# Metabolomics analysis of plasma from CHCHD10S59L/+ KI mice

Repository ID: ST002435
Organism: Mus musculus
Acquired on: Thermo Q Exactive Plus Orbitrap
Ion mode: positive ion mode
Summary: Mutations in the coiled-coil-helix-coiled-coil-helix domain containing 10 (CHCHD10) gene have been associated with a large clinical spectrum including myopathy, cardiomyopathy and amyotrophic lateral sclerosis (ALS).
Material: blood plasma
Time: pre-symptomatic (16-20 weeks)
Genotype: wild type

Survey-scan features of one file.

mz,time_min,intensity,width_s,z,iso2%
249.185,1.20,7.1e5,3,-,-
257.231,1.20,7.0e5,2,-,-
268.228,1.20,6.3e5,1,-,-
303.196,1.20,6.1e5,3,-,-
221.154,1.20,6.0e5,3,-,-
177.091,1.20,5.5e5,6,-,-
771.648,1.21,1.7e6,3,1,-
406.369,1.21,1.5e6,5,-,-
72.045,1.21,1.5e6,1,-,-
171.117,1.21,1.4e6,5,-,-
408.310,1.21,1.3e6,3,-,-
71.086,1.21,1.2e6,2,-,-
274.166,1.21,1.2e6,3,-,-
285.218,1.21,1.2e6,2,-,-
277.181,1.21,1.2e6,2,-,-
195.175,1.21,1.1e6,5,-,-
266.212,1.21,1.1e6,3,-,-
415.358,1.21,1.1e6,4,-,-
121.065,1.21,9.1e5,12,-,-
225.149,1.21,8.0e5,1,-,-
115.076,1.21,7.8e5,3,-,-
222.149,1.21,7.8e5,2,-,-
267.207,1.21,1.8e6,3,-,-
307.191,1.21,1.5e6,6,-,-
59.037,1.21,1.4e6,2,-,-
414.216,1.21,1.3e6,2,-,-
80.050,1.21,1.2e6,7,-,-
108.089,1.21,1.0e6,4,-,-
111.117,1.21,1.0e6,4,-,-
359.222,1.21,9.5e5,5,-,-
183.175,1.21,9.1e5,2,-,-
157.102,1.21,6.8e5,5,-,-
409.388,1.21,6.0e5,2,-,-
520.510,1.22,1.9e6,3,-,-
380.353,1.22,1.9e6,2,-,-
366.228,1.22,1.4e6,3,-,-
417.337,1.22,1.3e6,4,-,-
299.201,1.22,1.2e6,4,-,-
150.136,1.22,1.2e6,4,-,-
267.260,1.22,1.1e6,3,-,-
205.123,1.22,1.1e6,4,-,-
237.149,1.22,1.0e6,2,-,-
369.183,1.22,9.7e5,3,-,-
355.191,1.22,7.5e5,3,-,-
85.102,1.22,7.3e5,3,-,-
378.266,1.22,1.5e6,5,-,-
593.599,1.22,1.5e6,3,1,-
422.364,1.22,1.3e6,3,-,-
319.300,1.22,1.2e6,2,-,-
452.375,1.22,1.2e6,4,-,-
325.202,1.22,1.0e6,5,-,-
368.353,1.22,9.8e5,2,-,-
591.584,1.22,9.4e5,2,-,-
391.213,1.22,7.4e5,2,-,-
165.164,1.23,2.0e6,4,-,-
59.037,1.23,1.8e6,2,-,-
171.121,1.23,1.8e6,5,-,-
216.160,1.23,1.8e6,3,-,-
71.086,1.23,1.8e6,2,-,-
100.076,1.23,1.7e6,5,-,-
408.239,1.23,1.6e6,7,-,-
340.322,1.23,1.4e6,3,-,-
357.207,1.23,1.3e6,7,-,-
83.050,1.23,1.1e6,3,-,-
281.906,1.23,8.7e5,2,-,-
71.050,1.23,8.4e5,6,-,-
282.898,1.23,8.0e5,1,-,-
192.139,1.23,1.7e6,2,-,-
249.170,1.23,1.6e6,4,-,-
191.180,1.23,1.5e6,5,-,-
740.747,1.23,1.4e6,2,-,-
347.186,1.23,1.3e6,6,-,-
422.218,1.23,1.2e6,7,-,-
334.312,1.23,1.1e6,3,-,-
175.112,1.23,1.1e6,3,-,-
238.217,1.23,1.1e6,5,-,-
438.359,1.23,1.1e6,4,-,-
231.160,1.23,1.0e6,3,-,-
356.317,1.23,9.6e5,3,-,-
283.156,1.23,9.3e5,2,-,-
139.076,1.23,7.5e5,5,-,-
384.239,1.24,1.9e6,7,-,-
373.202,1.24,1.6e6,5,-,-
177.164,1.24,1.5e6,7,-,-
179.180,1.24,1.4e6,5,-,-
382.205,1.24,1.2e6,4,-,-
167.143,1.24,1.2e6,8,-,-
365.197,1.24,1.1e6,7,-,-
432.239,1.24,1.0e6,3,-,-
231.052,1.24,6.8e5,1,-,-
159.081,1.24,6.5e5,3,-,-
385.348,1.24,2.0e6,9,-,-
415.322,1.24,1.4e6,6,-,-
325.322,1.24,1.3e6,3,-,-
382.223,1.24,1.2e6,5,-,-
348.291,1.24,1.9e6,2,-,-
368.244,1.24,1.8e6,5,-,-
127.112,1.24,1.3e6,6,-,-
72.285,1.24,9.8e5,1,-,-
333.301,1.24,9.8e5,2,-,-
162.076,1.24,7.0e5,1,-,-
308.295,1.25,1.9e6,3,-,-
232.046,1.25,1.9e6,2,-,-
511.521,1.25,1.1e6,2,-,-
189.164,1.25,9.3e5,5,-,-
369.265,1.25,1.7e6,4,-,-
459.278,1.25,1.7e6,2,-,-
414.323,1.25,1.4e6,3,-,-
322.275,1.25,1.2e6,5,-,-
112.076,1.25,8.9e5,39,-,-
368.254,1.25,8.4e5,2,-,-
225.196,1.25,8.2e5,3,-,-
160.134,1.25,7.6e5,2,-,-
90.840,1.25,4.9e5,2,-,-
252.241,1.26,1.8e6,3,-,-
334.215,1.26,1.7e6,2,-,-
593.526,1.26,1.5e6,2,-,-
107.050,1.26,1.3e6,12,-,-
355.191,1.26,1.2e6,3,-,-
219.211,1.26,1.0e6,4,-,-
314.261,1.26,6.0e5,2,-,-
265.217,1.26,1.3e6,5,-,-
613.492,1.26,1.0e6,2,-,-
415.143,1.26,1.0e6,2,-,-
149.101,1.26,7.2e5,2,-,-
149.024,1.26,5.8e5,2,-,-
141.128,1.27,2.0e6,4,-,-
400.234,1.27,9.2e5,6,-,-
354.312,1.27,6.9e5,2,-,-
207.058,1.27,1.8e6,3,-,-
517.320,1.27,1.8e6,4,-,-
146.060,1.27,1.8e6,4,-,-
299.269,1.27,1.7e6,2,-,-
252.079,1.27,1.5e6,3,-,-
224.084,1.27,1.1e6,2,-,-
254.103,1.27,1.0e6,4,-,-
249.149,1.27,8.1e5,6,-,-
375.218,1.27,7.7e5,4,-,-
225.222,1.27,7.5e5,3,-,-
447.242,1.27,7.4e5,3,-,-
129.070,1.27,7.0e5,9,-,-
290.160,1.27,5.1e5,2,-,-
158.154,1.28,1.9e6,3,-,-
281.239,1.28,1.7e6,3,-,-
378.162,1.28,1.3e6,3,-,-
327.302,1.28,9.6e5,2,-,-
340.286,1.28,7.9e5,4,-,-
221.191,1.28,6.9e5,4,-,-
203.180,1.28,5.9e5,2,-,-
408.172,1.28,5.7e5,2,-,-
377.327,1.28,1.4e6,3,-,-
338.270,1.28,1.3e6,4,-,-
271.227,1.28,1.2e6,3,-,-
326.270,1.28,1.1e6,4,-,-
371.186,1.28,1.1e6,6,-,-
307.239,1.28,9.1e5,3,-,-
266.095,1.28,8.6e5,2,-,-
314.233,1.28,8.5e5,5,-,-
207.102,1.28,8.3e5,7,-,-
136.121,1.28,7.7e5,6,-,-
257.191,1.28,7.5e5,5,-,-
217.196,1.28,7.0e5,5,-,-
340.249,1.28,6.7e5,6,-,-
308.280,1.28,1.5e6,3,-,-
328.286,1.28,1.5e6,5,-,-
607.506,1.28,1.4e6,4,-,-
235.206,1.28,1.3e6,3,-,-
205.080,1.28,1.2e6,2,-,-
308.259,1.28,1.1e6,3,-,-
125.016,1.28,9.8e5,4,-,-
187.149,1.28,8.7e5,2,-,-
151.097,1.28,8.3e5,2,-,-
209.055,1.28,8.2e5,3,-,-
294.128,1.28,7.6e5,2,-,-
467.385,1.28,7.4e5,1,-,-
265.245,1.28,7.3e5,2,-,-
191.063,1.28,5.9e5,2,-,-
300.255,1.28,5.2e5,2,-,-
268.264,1.29,1.8e6,3,-,-
174.055,1.29,1.1e6,2,-,-
342.265,1.29,9.9e5,3,-,-
363.311,1.29,8.9e5,3,-,-
111.117,1.29,8.4e5,2,-,-
212.092,1.29,3.7e5,2,-,-
380.338,1.29,1.8e6,3,-,-
389.197,1.29,1.3e6,9,-,-
424.234,1.29,1.2e6,8,-,-
354.301,1.29,1.2e6,2,-,-
268.191,1.29,1.1e6,4,-,-
255.207,1.29,1.1e6,2,-,-
306.244,1.29,9.4e5,3,-,-
214.156,1.29,9.3e5,5,-,-
266.249,1.29,9.1e5,4,-,-
362.167,1.29,8.6e5,1,-,-
407.209,1.29,7.3e5,4,-,-
102.056,1.29,7.1e5,3,-,-
267.160,1.29,7.0e5,5,-,-
382.297,1.29,6.9e5,2,-,-
131.090,1.29,5.6e5,3,-,-
157.102,1.29,5.4e5,2,-,-
